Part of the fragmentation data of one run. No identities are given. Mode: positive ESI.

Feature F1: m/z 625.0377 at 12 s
strong (>30%): 622.0289
medium (5-30%): 623.0314 540.0062
weak (<5%): 477.9897 558.0169

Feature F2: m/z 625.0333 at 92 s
strong (>30%): 622.0288
medium (5-30%): 623.0317 540.0059
weak (<5%): 477.9878 558.0162

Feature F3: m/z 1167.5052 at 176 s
strong (>30%): 190.1065 218.0634 364.1246
medium (5-30%): 346.1122 286.0897 304.1015 328.0987 1167.5022 100.0731 126.0547

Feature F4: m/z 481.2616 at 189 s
strong (>30%): 481.2611
weak (<5%): 70.0660 112.0725

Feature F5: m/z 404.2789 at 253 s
strong (>30%): 404.2810 388.2776 353.2456 370.2688 199.1447 145.0992 323.2355 371.2537 163.1109 175.1121

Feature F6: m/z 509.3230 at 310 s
strong (>30%): 159.1127 482.2574 463.2371 427.2095 461.2003

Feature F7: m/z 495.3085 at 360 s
strong (>30%): 495.3091
medium (5-30%): 431.2546 437.2695 413.2445 438.2691
weak (<5%): 358.2807

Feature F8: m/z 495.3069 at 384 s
strong (>30%): 495.3085
medium (5-30%): 493.2965
weak (<5%): 492.3116

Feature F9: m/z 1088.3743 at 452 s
strong (>30%): 644.0111 467.3516
medium (5-30%): 468.3520 645.0021
weak (<5%): 469.3484

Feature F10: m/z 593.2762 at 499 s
strong (>30%): 593.2752
medium (5-30%): 533.2534 534.2552 535.2637 591.4670
weak (<5%): 459.2220

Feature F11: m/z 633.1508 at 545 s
strong (>30%): 633.1501
medium (5-30%): 356.0729 301.0542 357.0712

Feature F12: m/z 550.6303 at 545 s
strong (>30%): 550.6297
weak (<5%): 298.3472

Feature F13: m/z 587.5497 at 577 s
strong (>30%): 587.5493
weak (<5%): 105.2642

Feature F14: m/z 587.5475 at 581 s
strong (>30%): 587.5490
weak (<5%): 558.0231 80.9531 242.8503

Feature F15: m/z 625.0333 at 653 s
strong (>30%): 622.0285
medium (5-30%): 623.0311 540.0051
weak (<5%): 477.9881 558.0172

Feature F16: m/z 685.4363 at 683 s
strong (>30%): 685.4353
weak (<5%): 559.5248

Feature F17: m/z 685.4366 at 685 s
strong (>30%): 685.4358
weak (<5%): 559.5183

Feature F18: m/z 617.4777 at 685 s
strong (>30%): 559.5169 560.5205 540.0083
medium (5-30%): 477.9836 561.5303 475.9977 602.0191
weak (<5%): 558.0103 560.4567 351.9521

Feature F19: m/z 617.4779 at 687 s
strong (>30%): 559.5184 560.5212 540.0043
medium (5-30%): 477.9895 393.9650 475.9875 615.5835 558.0156
weak (<5%): 107.9666 415.9687

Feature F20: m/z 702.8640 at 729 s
strong (>30%): 226.9500
medium (5-30%): 158.9622 362.9251 430.9128 90.9756 294.9391

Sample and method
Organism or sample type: Mus musculus
MS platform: maXis
Preparation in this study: Extraction with 50% MeOH containing sulfamethazine, resuspended in 50% MeOH; C18 reversed-phase UHPLC, Bruker maXis Impact, positive mode LC-MS/MS.
Run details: treatment: DREADD stimulation; method: C18 UHPLC maXis positive; time: pre-injection day 1; genotype: ChAT-Cre; latitude and longitude as deposited: 34.15 N, 118.14 W; extract: 50% methanol; material: fecal pellet
Title: Caltech - Metabolomics Mouse Gut Samples
MassIVE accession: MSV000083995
